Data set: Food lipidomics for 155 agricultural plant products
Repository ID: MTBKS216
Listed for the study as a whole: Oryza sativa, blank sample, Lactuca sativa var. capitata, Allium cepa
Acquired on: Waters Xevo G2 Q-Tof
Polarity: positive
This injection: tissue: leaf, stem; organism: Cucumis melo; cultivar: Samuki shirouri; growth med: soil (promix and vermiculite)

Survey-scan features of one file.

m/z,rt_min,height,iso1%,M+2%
155.117,8.91,4.2e2,-,-
749.633,8.91,3.4e2,-,-
852.787,8.91,8.8e2,-,-
904.836,8.91,8.6e2,-,-
831.792,8.91,6.6e2,-,-
756.562,8.91,6.5e2,68,68
562.528,8.91,6.2e2,-,-
546.512,8.91,5.6e2,-,-
673.579,8.91,5.1e2,-,-
796.706,8.91,3.6e2,-,-
691.513,8.91,3.4e2,-,-
832.786,8.91,1.1e3,55,-
190.959,8.91,9.0e2,-,-
742.701,8.91,5.3e2,-,-
967.835,8.92,5.8e2,-,-
831.745,8.92,4.9e2,-,-
689.499,8.92,4.3e2,-,-
920.842,8.92,3.4e2,-,-
788.730,8.92,3.3e2,-,-
712.686,8.92,6.6e2,-,-
818.750,8.92,5.2e2,-,-
778.541,8.92,4.8e2,-,-
1217.381,8.92,4.6e2,-,-
967.813,8.92,4.1e2,-,-
699.668,8.92,3.7e2,-,-
695.463,8.92,3.4e2,-,-
562.552,8.93,3.3e2,-,-
756.541,8.93,6.8e2,-,-
112.111,8.93,4.9e2,-,-
301.219,8.93,4.9e2,-,-
866.812,8.93,4.6e2,-,-
836.754,8.93,4.4e2,-,-
392.288,8.94,4.9e2,-,-
171.149,8.94,4.4e2,-,-
930.843,8.94,3.6e2,-,-
881.747,8.95,7.8e2,-,-
151.123,8.95,5.5e2,-,-
1367.242,8.95,4.8e2,90,-
880.810,8.95,4.4e2,-,-
397.381,8.96,1.7e3,38,-
